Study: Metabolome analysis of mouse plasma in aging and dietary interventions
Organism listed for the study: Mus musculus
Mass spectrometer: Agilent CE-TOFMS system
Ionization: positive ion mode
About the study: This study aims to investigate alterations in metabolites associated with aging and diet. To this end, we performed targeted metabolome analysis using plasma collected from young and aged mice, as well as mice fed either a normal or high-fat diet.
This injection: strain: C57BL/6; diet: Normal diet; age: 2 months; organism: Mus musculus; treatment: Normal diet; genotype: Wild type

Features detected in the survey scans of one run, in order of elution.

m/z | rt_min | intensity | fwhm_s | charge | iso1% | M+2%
221.049 | 37.58 | 2.4e3 | 20 | - | - | -
107.073 | 37.59 | 3.9e3 | 13 | - | - | -
249.089 | 37.61 | 4.4e3 | 26 | - | - | -
151.096 | 37.61 | 3.9e3 | 7 | - | - | -
107.069 | 37.61 | 3.7e3 | 5 | - | - | -
67.503 | 37.61 | 2.2e3 | 6 | - | - | -
66.437 | 37.62 | 5.6e3 | 6 | - | - | -
297.239 | 37.63 | 2.7e3 | 5 | - | - | -
67.441 | 37.63 | 2.3e3 | 6 | - | - | -
191.039 | 37.64 | 8.1e3 | 28 | - | - | -
207.028 | 37.64 | 5.6e3 | 5 | - | - | -
267.229 | 37.65 | 2.6e3 | 9 | - | - | -
64.980 | 37.66 | 2.6e3 | 8 | - | - | -
425.213 | 37.67 | 7.9e3 | 33 | - | - | -
66.908 | 37.68 | 3.5e3 | 6 | - | - | -
211.042 | 37.69 | 2.8e3 | 10 | - | - | -
199.065 | 37.69 | 2.2e3 | 7 | - | - | -
207.025 | 37.73 | 4.6e3 | 8 | - | - | -
66.254 | 37.74 | 7.6e3 | 5 | - | - | -
107.069 | 37.74 | 3.8e3 | 15 | - | - | -
67.418 | 37.74 | 2.3e3 | 3 | - | - | -
66.024 | 37.75 | 8.6e3 | 5 | - | - | -
129.033 | 37.76 | 7.3e3 | 6 | - | - | -
69.000 | 37.76 | 4.7e3 | 13 | - | - | -
66.230 | 37.77 | 8.0e3 | 7 | - | - | -
83.150 | 37.77 | 2.6e3 | 15 | - | - | -
68.019 | 37.81 | 4.1e3 | 18 | - | - | -
297.245 | 37.81 | 2.8e3 | 5 | 1 | 27 | -
134.034 | 37.81 | 2.6e3 | 12 | - | - | -
97.203 | 37.81 | 2.3e3 | 6 | - | - | -
66.879 | 37.82 | 3.6e3 | 5 | - | - | -
177.014 | 37.82 | 2.8e3 | 20 | - | - | -
87.080 | 37.83 | 2.5e3 | 17 | - | - | -
84.962 | 37.83 | 2.5e3 | 5 | - | - | -
203.078 | 37.83 | 2.2e3 | 9 | - | - | -
116.986 | 37.84 | 5.2e3 | 13 | - | - | -
163.002 | 37.84 | 3.4e3 | 13 | - | - | -
64.017 | 37.84 | 3.0e3 | 27 | - | - | -
67.550 | 37.84 | 2.2e3 | 8 | - | - | -
67.209 | 37.86 | 3.0e3 | 9 | - | - | -
153.036 | 37.87 | 6.2e3 | 13 | - | - | -
87.084 | 37.87 | 2.4e3 | 4 | - | - | -
161.049 | 37.89 | 3.9e3 | 17 | - | - | -
66.230 | 37.91 | 8.2e3 | 11 | - | - | -
195.032 | 37.91 | 2.5e3 | 6 | - | - | -
66.757 | 37.92 | 3.8e3 | 6 | - | - | -
197.224 | 37.92 | 2.5e3 | 7 | - | - | -
125.043 | 37.92 | 2.3e3 | 6 | - | - | -
153.031 | 37.94 | 7.1e3 | 15 | - | - | -
135.028 | 37.94 | 4.1e3 | 37 | - | - | -
134.039 | 37.94 | 3.1e3 | 11 | - | - | -
137.038 | 37.94 | 2.4e3 | 23 | - | - | -
165.058 | 37.95 | 6.7e3 | 5 | - | - | -
297.246 | 37.95 | 2.3e3 | 3 | - | - | -
66.879 | 37.97 | 3.5e3 | 5 | - | - | -
129.029 | 37.99 | 7.8e3 | 5 | - | - | -
75.045 | 37.99 | 3.6e3 | 4 | - | - | -
425.220 | 38.01 | 6.8e3 | 10 | - | - | -
97.171 | 38.01 | 5.2e3 | 8 | - | - | -
97.211 | 38.01 | 3.4e3 | 5 | - | - | -
83.149 | 38.01 | 2.5e3 | 10 | - | - | -
251.080 | 38.01 | 2.3e3 | 27 | - | - | -
64.019 | 38.02 | 2.8e3 | 13 | - | - | -
67.333 | 38.02 | 2.5e3 | 7 | - | - | -
116.997 | 38.03 | 4.5e3 | 5 | - | - | -
197.229 | 38.03 | 2.3e3 | 17 | - | - | -
153.031 | 38.05 | 6.1e3 | 3 | - | - | -
68.023 | 38.05 | 3.9e3 | 13 | - | - | -
135.024 | 38.05 | 3.0e3 | 6 | - | - | -
107.069 | 38.08 | 4.5e3 | 3 | - | - | -
75.075 | 38.11 | 5.9e3 | 15 | - | - | -
153.035 | 38.13 | 6.5e3 | 9 | - | - | -
75.050 | 38.13 | 3.4e3 | 6 | - | - | -
84.961 | 38.13 | 3.4e3 | 55 | - | - | -
177.007 | 38.13 | 2.6e3 | 17 | - | - | -
165.015 | 38.13 | 2.5e3 | 65 | - | - | -
162.996 | 38.14 | 5.1e3 | 17 | - | - | -
449.289 | 38.14 | 2.7e3 | 22 | 1 | 34 | -
67.021 | 38.15 | 3.1e3 | 5 | - | - | -
66.446 | 38.16 | 5.4e3 | 9 | - | - | -
385.291 | 38.16 | 2.6e3 | 77 | - | - | -
297.246 | 38.16 | 2.5e3 | 3 | - | - | -
161.049 | 38.17 | 3.6e3 | 6 | - | - | -
165.007 | 38.17 | 2.4e3 | 5 | - | - | -
97.170 | 38.18 | 6.0e3 | 11 | - | - | -
83.150 | 38.18 | 2.7e3 | 7 | - | - | -
267.235 | 38.18 | 2.3e3 | 5 | - | - | -
425.213 | 38.19 | 7.0e3 | 29 | - | - | -
65.991 | 38.21 | 8.8e3 | 5 | - | - | -
64.017 | 38.21 | 2.9e3 | 49 | - | - | -
129.029 | 38.24 | 8.4e3 | 11 | - | - | -
75.045 | 38.24 | 3.4e3 | 55 | - | - | -
161.054 | 38.24 | 3.0e3 | 5 | - | - | -
67.456 | 38.24 | 2.3e3 | 11 | - | - | -
165.063 | 38.27 | 8.0e3 | 67 | - | - | -
163.987 | 38.27 | 2.5e3 | 5 | - | - | -
137.032 | 38.27 | 2.2e3 | 25 | - | - | -
457.353 | 38.28 | 2.9e3 | 39 | - | - | -
101.009 | 38.28 | 2.7e3 | 36 | - | - | -
164.985 | 38.28 | 2.4e3 | 65 | - | - | -
162.996 | 38.29 | 5.2e3 | 5 | - | - | -
369.296 | 38.31 | 4.0e3 | 4 | - | - | -
297.239 | 38.33 | 2.6e3 | 11 | - | - | -
177.007 | 38.35 | 2.7e3 | 5 | - | - | -
457.347 | 38.38 | 2.5e3 | 7 | - | - | -
66.024 | 38.42 | 8.6e3 | 11 | - | - | -
66.361 | 38.42 | 6.3e3 | 6 | - | - | -
68.997 | 38.42 | 5.6e3 | 58 | - | - | -
67.162 | 38.44 | 3.3e3 | 3 | - | - | -
66.587 | 38.47 | 4.6e3 | 7 | - | - | -
163.002 | 38.47 | 4.2e3 | 6 | - | - | -
66.343 | 38.49 | 6.2e3 | 3 | - | - | -
84.073 | 38.52 | 2.2e3 | 10 | - | - | -
182.033 | 38.53 | 3.2e3 | 122 | - | - | -
251.080 | 38.53 | 2.4e3 | 23 | - | - | -
162.996 | 38.55 | 3.5e3 | 14 | - | - | -
66.950 | 38.56 | 3.2e3 | 7 | - | - | -
66.409 | 38.57 | 5.7e3 | 4 | - | - | -
135.024 | 38.57 | 3.0e3 | 6 | - | - | -
161.055 | 38.57 | 3.0e3 | 5 | - | - | -
68.016 | 38.58 | 4.4e3 | 8 | - | - | -
161.050 | 38.58 | 3.4e3 | 15 | - | - | -
251.074 | 38.61 | 2.3e3 | 5 | - | - | -
67.399 | 38.62 | 2.4e3 | 7 | - | - | -
267.229 | 38.64 | 2.2e3 | 5 | - | - | -
67.219 | 38.65 | 2.9e3 | 8 | - | - | -
425.220 | 38.67 | 6.5e3 | 12 | - | - | -
457.345 | 38.69 | 3.2e3 | 52 | - | - | -
122.059 | 38.71 | 2.3e3 | 123 | - | - | -
66.024 | 38.72 | 8.8e3 | 10 | - | - | -
457.291 | 38.72 | 3.1e3 | 15 | - | - | -
68.016 | 38.73 | 3.5e3 | 5 | - | - | -
66.470 | 38.74 | 5.3e3 | 6 | - | - | -
67.011 | 38.74 | 3.1e3 | 12 | - | - | -
75.081 | 38.75 | 6.0e3 | 17 | - | - | -
107.069 | 38.75 | 3.9e3 | 28 | - | - | -
164.992 | 38.75 | 2.2e3 | 7 | - | - | -
69.000 | 38.77 | 4.9e3 | 7 | - | - | -
66.296 | 38.78 | 6.8e3 | 6 | - | - | -
165.059 | 38.78 | 6.5e3 | 7 | - | - | -
425.213 | 38.78 | 6.2e3 | 3 | - | - | -
101.013 | 38.78 | 2.3e3 | 8 | - | - | -
165.022 | 38.78 | 2.2e3 | 7 | - | - | -
153.035 | 38.79 | 6.4e3 | 6 | - | - | -
116.986 | 38.79 | 5.2e3 | 22 | - | - | -
162.996 | 38.79 | 4.2e3 | 9 | - | - | -
135.028 | 38.79 | 3.3e3 | 14 | - | - | -
75.050 | 38.79 | 3.2e3 | 9 | - | - | -
457.334 | 38.84 | 3.0e3 | 7 | - | - | -
297.239 | 38.84 | 3.0e3 | 40 | 1 | 20 | -
129.029 | 38.85 | 8.7e3 | 17 | - | - | -
197.224 | 38.86 | 2.2e3 | 6 | - | - | -
251.074 | 38.87 | 2.5e3 | 9 | - | - | -
67.030 | 38.88 | 3.1e3 | 5 | - | - | -
67.191 | 38.89 | 3.0e3 | 5 | - | - | -
267.228 | 38.89 | 2.4e3 | 28 | - | - | -
66.658 | 38.91 | 4.3e3 | 5 | - | - | -
101.009 | 38.92 | 2.6e3 | 25 | - | - | -
137.032 | 38.92 | 2.2e3 | 21 | - | - | -
153.031 | 38.93 | 6.9e3 | 37 | - | - | -
251.080 | 38.93 | 2.3e3 | 11 | - | - | -
66.465 | 38.94 | 5.2e3 | 5 | - | - | -
66.813 | 38.94 | 3.4e3 | 6 | - | - | -
161.054 | 38.94 | 3.4e3 | 4 | - | - | -
66.230 | 38.95 | 8.2e3 | 11 | - | - | -
66.757 | 38.95 | 3.8e3 | 7 | - | - | -
107.072 | 38.95 | 3.5e3 | 5 | - | - | -
297.245 | 38.96 | 2.7e3 | 17 | - | - | -
67.427 | 38.96 | 2.3e3 | 5 | - | - | -
97.203 | 38.96 | 2.3e3 | 8 | - | - | -
165.058 | 38.97 | 6.5e3 | 3 | - | - | -
153.035 | 38.97 | 6.3e3 | 5 | - | - | -
162.996 | 38.97 | 4.5e3 | 5 | - | - | -
135.024 | 38.97 | 4.2e3 | 16 | - | - | -
84.963 | 38.97 | 3.2e3 | 5 | - | - | -
157.017 | 38.97 | 2.2e3 | 13 | - | - | -
67.465 | 38.99 | 2.2e3 | 4 | - | - | -
425.220 | 39.01 | 6.1e3 | 6 | - | - | -
75.051 | 39.01 | 3.1e3 | 4 | - | - | -
83.150 | 39.01 | 2.7e3 | 11 | - | - | -
66.672 | 39.02 | 4.2e3 | 7 | - | - | -
66.441 | 39.03 | 5.4e3 | 6 | - | - | -
68.017 | 39.03 | 4.3e3 | 8 | - | - | -
84.960 | 39.03 | 2.8e3 | 24 | - | - | -
116.996 | 39.04 | 5.2e3 | 6 | - | - | -
66.856 | 39.04 | 3.5e3 | 5 | - | - | -
377.323 | 39.06 | 3.4e3 | 7 | - | - | -
87.081 | 39.08 | 2.7e3 | 75 | - | - | -
251.074 | 39.09 | 2.5e3 | 25 | - | - | -
117.010 | 39.12 | 2.8e3 | 5 | - | - | -
66.729 | 39.15 | 4.1e3 | 11 | - | - | -
64.017 | 39.15 | 3.0e3 | 33 | - | - | -
66.254 | 39.16 | 7.3e3 | 5 | - | - | -
67.021 | 39.16 | 3.3e3 | 7 | - | - | -
165.015 | 39.16 | 2.5e3 | 11 | - | - | -
116.986 | 39.17 | 5.4e3 | 9 | - | - | -
135.028 | 39.17 | 3.7e3 | 11 | - | - | -
129.029 | 39.18 | 7.4e3 | 3 | - | - | -
68.023 | 39.18 | 4.3e3 | 8 | - | - | -
66.936 | 39.18 | 3.3e3 | 7 | - | - | -
